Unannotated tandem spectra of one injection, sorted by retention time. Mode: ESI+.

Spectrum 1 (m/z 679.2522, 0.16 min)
DOMINANT, >60%: 365.1363 | MAJOR, 25-60%: 337.1050 | MINOR, 5-25%: 338.1078, 366.1386 | TRACE, <5%: 367.1440

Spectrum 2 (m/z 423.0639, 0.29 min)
DOMINANT, >60%: 365.1066 | MINOR, 5-25%: 203.0533, 366.1111 | TRACE, <5%: 80.9492, 245.0645, 347.0941

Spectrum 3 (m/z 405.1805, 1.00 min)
DOMINANT, >60%: 217.0756, 245.0707 | MAJOR, 25-60%: 199.0653, 235.0865, 263.0801 | MINOR, 5-25%: 149.0605, 181.0527, 200.0696, 218.0824, 227.0601, 246.0732 | TRACE, <5%: 84.9622, 105.0326, 115.0107, 125.0987, 143.1089, 145.0174, 159.0335, 218.0554, 221.0682, 233.0760, 236.0909, 240.0969, 264.0905, 271.1238, 341.1657, 359.1704

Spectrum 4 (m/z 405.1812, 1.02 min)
DOMINANT, >60%: 217.0746, 245.0710 | MAJOR, 25-60%: 199.0654, 235.0862, 263.0812 | MINOR, 5-25%: 105.0337, 181.0549, 218.0781, 227.0555, 246.0731, 341.1622 | TRACE, <5%: 149.0613, 171.0889, 200.0725, 215.0332, 217.0331, 233.0800, 236.0900, 240.0933, 247.0755, 264.0860, 265.0739, 359.1743

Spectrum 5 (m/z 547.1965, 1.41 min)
DOMINANT, >60%: 337.1059 | MINOR, 5-25%: 233.0785, 338.1086 | TRACE, <5%: 334.1021, 339.1132

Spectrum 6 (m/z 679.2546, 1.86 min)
DOMINANT, >60%: 365.1383 | MAJOR, 25-60%: 337.1069 | MINOR, 5-25%: 338.1115, 366.1432 | TRACE, <5%: 367.1451

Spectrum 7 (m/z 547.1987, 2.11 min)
DOMINANT, >60%: 337.1064 | MINOR, 5-25%: 233.0794, 338.1093 | TRACE, <5%: 234.0840, 303.0903

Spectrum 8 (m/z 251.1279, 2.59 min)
DOMINANT, >60%: 251.1270 | MINOR, 5-25%: 81.0686, 84.0803, 102.0915, 105.0330, 116.1080, 123.1178, 131.0850, 135.0823, 165.0911, 171.0347, 179.0049, 215.0232, 237.0474

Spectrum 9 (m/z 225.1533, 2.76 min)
DOMINANT, >60%: 207.1510 | MAJOR, 25-60%: 96.0695, 179.1561 | MINOR, 5-25%: 95.0548, 105.0362, 109.0772, 110.0841, 123.0953, 136.1000, 149.0619, 149.0983, 154.0673, 162.1293, 180.1540, 208.1546

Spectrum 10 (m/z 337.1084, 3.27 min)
DOMINANT, >60%: 337.1086 | MAJOR, 25-60%: 249.1149 | MINOR, 5-25%: 98.9760, 110.9779, 116.9875, 129.0707, 134.9977, 145.0657, 146.9980, 158.9969, 159.0824, 165.0083, 167.0711, 170.9998, 177.0099, 187.0766, 189.0107, 189.0941, 209.0515, 215.0263, 219.1041, 232.0276, 233.0803, 250.1174 | TRACE, <5%: 105.0349, 107.0518, 149.0649, 188.0814, 192.0459, 195.0206, 204.0804, 229.0423, 231.0998, 248.0828, 283.0567, 335.1592

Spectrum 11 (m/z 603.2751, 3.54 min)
DOMINANT, >60%: 263.0834, 415.1689 | MAJOR, 25-60%: 245.0727 | MINOR, 5-25%: 227.0621, 264.0865, 416.1723, 433.1791 | TRACE, <5%: 246.0755, 281.0937, 417.1737

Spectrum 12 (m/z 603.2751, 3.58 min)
DOMINANT, >60%: 415.1692 | MAJOR, 25-60%: 181.0514, 245.0720, 255.0919, 263.0836, 265.1432, 291.1241, 307.1559, 337.1088, 365.1390 | MINOR, 5-25%: 153.0558, 163.0784, 167.0744, 182.0528, 185.0831, 209.0839, 227.0647, 259.0967, 261.1089, 289.1119, 291.1609, 292.1252, 305.1406, 319.1490, 321.1376, 365.1946, 395.2023, 399.1315, 416.1729, 433.1820, 440.1434, 441.1554, 569.2081 | TRACE, <5%: 267.0636, 323.1465, 417.1411

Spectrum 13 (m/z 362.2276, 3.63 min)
DOMINANT, >60%: 105.0349, 163.0775 | MAJOR, 25-60%: 345.1846 | MINOR, 5-25%: 89.0605, 106.0383, 133.0895, 149.0619, 153.0585, 163.1111, 164.0839, 177.0949, 189.1147, 215.0260, 233.0927, 243.1002, 346.1953, 347.1925, 362.2328 | TRACE, <5%: 105.0093, 167.0702, 245.0730

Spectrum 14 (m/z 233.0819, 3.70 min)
DOMINANT, >60%: 105.0359, 197.0150, 215.0256, 233.0811 | MAJOR, 25-60%: 106.0381, 179.0045, 198.0187, 216.0302 | MINOR, 5-25%: 77.0401, 78.0434, 95.0493, 100.9949, 107.0385, 118.9999, 137.0162, 145.0203, 149.0625, 150.0659, 160.9921, 161.9982, 163.0304, 180.0077, 181.0043, 182.9977, 199.0147, 201.0096, 219.0202 | TRACE, <5%: 56.9664, 98.9787, 118.0023, 181.0432, 184.0094, 202.0215, 217.0191, 218.0251

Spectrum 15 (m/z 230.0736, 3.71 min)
DOMINANT, >60%: 105.0352, 149.0619 | MAJOR, 25-60%: 197.0152, 215.0257 | MINOR, 5-25%: 77.0397, 95.0504, 106.0387, 150.0654, 160.9936, 179.0040 | TRACE, <5%: 119.0038, 163.0295, 181.0401, 198.0194, 216.0287

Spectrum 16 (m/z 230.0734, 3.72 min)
DOMINANT, >60%: 105.0353, 149.0620 | MAJOR, 25-60%: 197.0149, 215.0257 | MINOR, 5-25%: 77.0402, 95.0505, 106.0386, 150.0652, 160.9933, 179.0042 | TRACE, <5%: 119.0031, 163.0298, 181.0408, 198.0186, 216.0290

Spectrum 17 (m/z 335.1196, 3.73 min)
DOMINANT, >60%: 105.0350, 230.0736 | MAJOR, 25-60%: 197.0149, 215.0258, 267.0577, 285.0687 | MINOR, 5-25%: 106.0384, 145.0191, 149.0618, 160.9937, 163.0300, 179.0043, 181.0409, 207.0572, 225.0676, 249.0469, 286.0717 | TRACE, <5%: 77.0394, 95.0503, 119.0031, 150.0652, 198.0183, 216.0291, 231.0755, 233.0362, 268.0609

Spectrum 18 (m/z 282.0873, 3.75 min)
DOMINANT, >60%: 105.0352, 215.0262 | MAJOR, 25-60%: 197.0146 | MINOR, 5-25%: 95.0494, 97.0678, 105.0728, 106.0395, 119.0863, 121.1024, 149.0259, 149.0601, 150.9873, 160.9927, 163.0286, 165.0904, 179.0041, 179.0865, 181.0405, 185.1024, 198.0169, 216.0262, 220.0907, 223.0721, 224.0798, 238.0924, 252.1134, 262.1293, 265.1425, 267.0540, 280.1508

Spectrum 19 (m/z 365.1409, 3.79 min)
DOMINANT, >60%: 365.1415 | MAJOR, 25-60%: 105.0346, 285.0678, 349.2013 | MINOR, 5-25%: 95.0508, 121.1048, 149.0604, 163.0325, 165.0922, 177.0573, 195.0709, 197.0167, 215.0257, 247.0906, 249.1497, 251.1269, 267.0621, 283.0902, 363.1773

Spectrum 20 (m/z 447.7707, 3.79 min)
DOMINANT, >60%: 233.0815, 234.0854, 235.0875 | MAJOR, 25-60%: 149.0613 | MINOR, 5-25%: 89.0624, 103.0378, 105.0350, 107.0495, 133.0872, 163.0776, 167.0709, 177.1148, 197.0150, 215.0242, 229.0821, 230.0718, 235.1314, 236.0891, 237.1145, 251.0824, 262.1283, 267.0534, 283.0292, 285.0701 | TRACE, <5%: 102.0717, 151.0643, 282.0894, 303.1118

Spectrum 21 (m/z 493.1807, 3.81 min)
DOMINANT, >60%: 301.0992 | MAJOR, 25-60%: 285.0680, 319.1108 | MINOR, 5-25%: 197.0145, 215.0253, 233.0794, 257.1120, 263.0837, 267.0558, 267.1226, 281.1380, 281.1762, 283.0909, 283.1555, 285.0259, 302.1037, 303.0347 | TRACE, <5%: 87.0460, 89.0615, 105.0340, 149.0626, 151.0408, 179.0040, 181.0523, 241.0376, 245.0752, 273.1038, 275.1217, 282.1814, 284.1600, 286.0749, 297.1490, 303.0993, 320.1125, 437.1502, 493.1813

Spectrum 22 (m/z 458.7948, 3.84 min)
DOMINANT, >60%: 233.0802 | MAJOR, 25-60%: 89.0608, 133.0872 | MINOR, 5-25%: 102.0688, 105.0344, 149.0621, 177.1165, 179.0050, 181.0487, 215.0248, 221.1435, 234.0848, 243.1327, 247.0611, 247.0950, 249.0569, 249.1176, 249.1494, 251.1280, 251.1663, 261.1010, 263.0892, 267.0595, 268.0561, 285.0713, 297.1548, 301.0987, 313.0616, 457.2330 | TRACE, <5%: 58.0440, 153.0940, 163.0764

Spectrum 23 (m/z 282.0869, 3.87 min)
DOMINANT, >60%: 209.0732, 215.0261 | MAJOR, 25-60%: 105.0356, 179.0035, 191.0621, 197.0153, 211.0781 | MINOR, 5-25%: 95.0496, 99.0457, 119.0861, 147.0789, 147.1200, 149.0228, 149.0613, 151.0779, 155.0388, 156.0809, 157.0716, 160.9927, 161.1006, 165.0674, 165.0980, 171.1170, 173.0532, 181.0413, 193.0675, 197.0589, 205.1240, 207.0856, 210.0672, 212.0788, 216.0325, 225.0937, 233.0385, 266.1521, 267.0604

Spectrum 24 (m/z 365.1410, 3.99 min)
DOMINANT, >60%: 365.1416 | MAJOR, 25-60%: 363.2176 | MINOR, 5-25%: 99.0455, 105.0349, 107.0887, 109.0658, 123.0807, 141.0921, 149.0614, 160.9908, 161.1006, 165.0579, 197.0129, 215.0274, 243.1013, 249.1113, 251.1278, 267.0545, 277.1029, 285.0668, 299.0876, 317.0969, 347.1862, 349.1988, 363.1829

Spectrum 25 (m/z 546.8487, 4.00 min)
DOMINANT, >60%: 337.1092 | MINOR, 5-25%: 89.0609, 133.0876, 233.0811, 338.1129 | TRACE, <5%: 177.1139, 234.0840, 339.1135

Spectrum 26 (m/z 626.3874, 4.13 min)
DOMINANT, >60%: 623.0396 | MINOR, 5-25%: 89.0610, 133.0871, 177.1157, 541.0160, 624.0392 | TRACE, <5%: 102.0697, 107.0509, 124.0830, 146.0974, 149.0627, 151.0407, 316.1154, 540.0141, 542.0111, 559.0275, 622.0289

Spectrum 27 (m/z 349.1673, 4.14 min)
DOMINANT, >60%: 349.1673 | MAJOR, 25-60%: 105.0357, 149.0611, 153.0948 | MINOR, 5-25%: 79.0570, 93.0700, 107.0492, 109.0648, 133.0696, 150.0685, 193.1256, 197.0178, 207.1085, 239.0615, 331.1922, 347.1833

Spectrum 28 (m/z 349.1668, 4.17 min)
DOMINANT, >60%: 349.1670 | MAJOR, 25-60%: 105.0362, 149.0594, 153.0924, 207.1030, 347.1812 | MINOR, 5-25%: 107.0512, 107.0854, 119.0859, 125.0634, 135.0866, 137.0989, 139.0786, 149.0965, 173.0609, 197.0169, 215.0206, 239.0630, 263.0886, 305.1684, 333.1681, 347.1581

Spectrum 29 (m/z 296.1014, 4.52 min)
DOMINANT, >60%: 105.0338, 163.0753 | MAJOR, 25-60%: 149.0605, 197.0138, 215.0240 | MINOR, 5-25%: 106.0380, 107.0857, 160.9925, 179.0027 | TRACE, <5%: 151.0769, 294.1913

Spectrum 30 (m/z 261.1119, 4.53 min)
DOMINANT, >60%: 261.1121 | MAJOR, 25-60%: 197.0137, 215.0243 | MINOR, 5-25%: 105.0345, 106.0389, 160.9917, 179.0033, 180.0067, 198.0172, 216.0287 | TRACE, <5%: 95.0482, 112.9926, 117.0031, 119.0896, 133.0177, 149.0169, 151.0318, 163.0748, 165.0206, 167.0228, 171.0349, 181.0063, 182.9962, 183.0349, 191.0595, 193.0191, 201.0072, 211.0313, 212.0336, 217.0256, 219.0171, 220.0242, 229.0414, 230.0421, 233.0379, 239.0446

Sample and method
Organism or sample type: Homo sapiens
Acquired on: maXis
Preparation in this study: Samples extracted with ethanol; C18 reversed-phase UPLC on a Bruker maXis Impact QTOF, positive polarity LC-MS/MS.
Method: C18 RP-UPLC maXis Impact positive mode
Material: oral cavity swab
Clinical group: healthy late preterm infant
Tags: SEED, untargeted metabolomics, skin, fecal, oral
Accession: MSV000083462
